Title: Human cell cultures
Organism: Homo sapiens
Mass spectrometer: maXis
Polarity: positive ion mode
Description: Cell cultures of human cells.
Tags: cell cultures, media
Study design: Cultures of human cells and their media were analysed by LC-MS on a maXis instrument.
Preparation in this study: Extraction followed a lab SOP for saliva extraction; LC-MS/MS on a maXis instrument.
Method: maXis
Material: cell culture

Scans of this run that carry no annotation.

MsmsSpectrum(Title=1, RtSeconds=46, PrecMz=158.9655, moz=[142.9431, 141.9602, 140.9646, 135.9494, 132.9413, 128.9543, 117.9626, 113.9636, 108.9597, 97.9709], int=[134, 1000, 357, 151, 128, 200, 124, 210, 212, 244])

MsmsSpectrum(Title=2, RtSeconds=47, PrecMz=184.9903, moz=[180.0264, 171.9755, 161.9709, 148.9871, 143.9603, 142.9635, 141.9558, 130.9763, 124.0358, 98.9597], int=[452, 416, 1000, 420, 388, 320, 301, 256, 466, 411])

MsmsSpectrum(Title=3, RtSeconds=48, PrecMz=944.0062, moz=[943.9941, 915.5082, 846.5094, 689.6401, 545.8630, 483.6675, 362.9462, 315.9081, 209.0815, 193.0921], int=[1000, 40, 82, 13, 91, 65, 46, 38, 40, 105])

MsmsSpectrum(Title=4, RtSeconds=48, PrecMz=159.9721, moz=[159.9697, 148.9802, 148.0329, 141.9614, 141.0957, 135.9493, 125.0954, 112.9468, 108.9615, 97.9710], int=[1000, 81, 22, 467, 82, 132, 131, 96, 107, 266])

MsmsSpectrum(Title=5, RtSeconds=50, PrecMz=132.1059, moz=[113.9724, 113.0635, 86.0988], int=[707, 690, 1000])

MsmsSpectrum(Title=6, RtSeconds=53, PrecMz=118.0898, moz=[118.0888, 113.9643, 108.0214, 99.9499, 99.0145], int=[1000, 83, 172, 148, 125])

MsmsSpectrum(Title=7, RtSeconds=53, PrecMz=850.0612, moz=[809.0041, 808.0015, 676.0105, 655.9640, 644.0082, 629.3302, 622.0095, 411.9415, 300.9853, 224.0959], int=[135, 1000, 179, 78, 99, 369, 169, 113, 107, 107])

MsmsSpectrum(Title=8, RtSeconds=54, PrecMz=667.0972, moz=[626.2040, 623.0415, 622.0221, 540.0069, 477.9900, 372.9583, 331.9578, 289.9442, 248.9865, 226.9134], int=[71, 195, 1000, 150, 81, 78, 109, 126, 119, 130])

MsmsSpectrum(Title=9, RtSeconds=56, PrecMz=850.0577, moz=[850.0486, 809.0101, 807.9997, 675.9912, 656.0187, 655.9758, 622.0447, 543.9578, 452.9309, 227.0892], int=[345, 191, 1000, 286, 215, 125, 134, 125, 151, 117])

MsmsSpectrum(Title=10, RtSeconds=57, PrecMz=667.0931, moz=[624.0421, 623.0424, 622.0234, 540.0012, 477.9802, 311.9688, 292.9349, 289.9434, 267.9478, 246.9870], int=[84, 181, 1000, 77, 129, 76, 76, 74, 81, 74])

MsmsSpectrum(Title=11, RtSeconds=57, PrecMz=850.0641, moz=[850.0655, 843.7397, 809.0054, 807.9937, 676.0028, 655.9566, 645.0372, 602.0462, 227.9275, 205.0132], int=[491, 170, 224, 1000, 202, 160, 196, 168, 182, 142])

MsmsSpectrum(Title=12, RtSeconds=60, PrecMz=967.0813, moz=[922.0106, 790.0269, 681.6442, 678.9784, 677.7618, 624.8343, 565.9662, 451.8885, 372.9894, 339.9549], int=[1000, 98, 155, 157, 108, 152, 141, 136, 133, 111])

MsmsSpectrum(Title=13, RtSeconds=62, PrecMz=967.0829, moz=[922.9950, 922.0021, 865.9288, 693.9587, 631.6873, 608.0005, 591.6697, 523.9606, 346.2440, 271.9407], int=[112, 1000, 175, 76, 83, 76, 164, 180, 108, 75])

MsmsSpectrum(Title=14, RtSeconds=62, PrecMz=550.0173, moz=[527.9878, 526.9814, 491.1447, 459.9463, 371.0739, 333.1772, 231.9303, 133.9936, 131.9767, 115.9585], int=[239, 1000, 189, 212, 333, 330, 216, 341, 178, 246])

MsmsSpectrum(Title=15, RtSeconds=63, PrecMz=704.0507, moz=[678.0087, 645.0172, 644.0065, 638.1542, 580.0074, 562.0462, 560.8235, 519.0139, 374.0800, 84.0839], int=[89, 268, 1000, 198, 174, 239, 72, 139, 217, 239])

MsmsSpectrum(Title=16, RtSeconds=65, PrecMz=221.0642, moz=[204.0170, 186.0941, 185.0873, 179.1225, 176.9716, 175.1489, 157.9703, 154.0870, 118.0241], int=[1000, 676, 540, 658, 207, 567, 460, 586, 865])

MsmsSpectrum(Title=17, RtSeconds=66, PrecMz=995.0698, moz=[923.0414, 922.2146, 922.0150, 789.9927, 677.9544, 674.5106, 616.9005, 565.9714, 565.8596, 251.9072], int=[175, 74, 1000, 102, 83, 66, 79, 100, 81, 77])

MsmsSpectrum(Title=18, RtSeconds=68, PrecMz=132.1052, moz=[132.1039, 113.9712, 91.0568, 86.1145, 86.0969], int=[1000, 219, 62, 107, 86])

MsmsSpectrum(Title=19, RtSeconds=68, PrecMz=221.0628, moz=[189.9511, 186.0834, 185.0991, 175.9830, 173.9863], int=[1000, 347, 797, 246, 720])

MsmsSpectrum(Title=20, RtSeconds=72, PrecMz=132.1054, moz=[132.1039, 113.9690, 87.1004, 86.0992], int=[1000, 208, 121, 380])

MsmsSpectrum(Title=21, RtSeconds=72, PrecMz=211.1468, moz=[211.1440, 155.1557, 151.0772], int=[1000, 179, 451])

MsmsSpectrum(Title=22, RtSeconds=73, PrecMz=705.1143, moz=[645.0209, 644.0113, 635.7355, 622.0480, 589.9189, 468.8329, 373.9753, 312.9563, 88.0762, 84.0720], int=[206, 1000, 217, 110, 156, 185, 119, 129, 175, 245])

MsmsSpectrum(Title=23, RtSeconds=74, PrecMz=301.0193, moz=[301.0185, 278.0520, 265.2400, 223.0516, 222.0699, 221.0602, 186.0917, 185.0809, 169.0723, 136.0797], int=[801, 218, 194, 385, 306, 1000, 368, 225, 139, 161])

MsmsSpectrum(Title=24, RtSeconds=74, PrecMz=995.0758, moz=[924.0388, 923.0143, 922.9182, 922.0810, 922.0102, 789.9799, 720.8028, 677.9608, 603.6854, 376.2361], int=[79, 287, 149, 258, 1000, 98, 98, 236, 116, 153])

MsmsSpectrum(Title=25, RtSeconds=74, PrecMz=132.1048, moz=[132.1048, 115.0188, 113.9653, 86.0977], int=[1000, 105, 595, 474])

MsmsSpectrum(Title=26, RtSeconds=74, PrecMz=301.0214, moz=[301.0170, 223.0540, 222.0620, 221.0573, 204.0335, 186.0912, 185.0800, 176.9069, 169.0567, 157.0815], int=[226, 344, 305, 1000, 171, 487, 262, 122, 126, 104])

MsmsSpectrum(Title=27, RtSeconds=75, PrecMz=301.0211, moz=[301.0197, 255.1130, 247.1304, 223.0538, 222.0596, 221.0594, 204.0282, 187.1219, 186.0937, 185.0822], int=[589, 74, 88, 503, 102, 1000, 64, 56, 151, 167])

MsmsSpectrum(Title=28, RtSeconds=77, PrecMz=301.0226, moz=[285.1618, 276.0994, 227.1984, 223.0566, 222.0623, 221.0588, 187.0891, 186.0866, 185.0826, 133.1018], int=[59, 61, 58, 278, 196, 1000, 96, 321, 160, 80])

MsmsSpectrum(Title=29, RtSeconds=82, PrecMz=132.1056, moz=[132.1043, 114.9690, 113.9686, 109.0273, 86.1000], int=[1000, 128, 165, 126, 466])

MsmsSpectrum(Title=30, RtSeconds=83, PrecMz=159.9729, moz=[159.9712, 148.9806, 142.0650, 141.9622, 141.9413, 114.9723, 112.9558, 97.9675, 89.0582, 88.9324], int=[1000, 280, 53, 934, 251, 313, 354, 461, 321, 235])
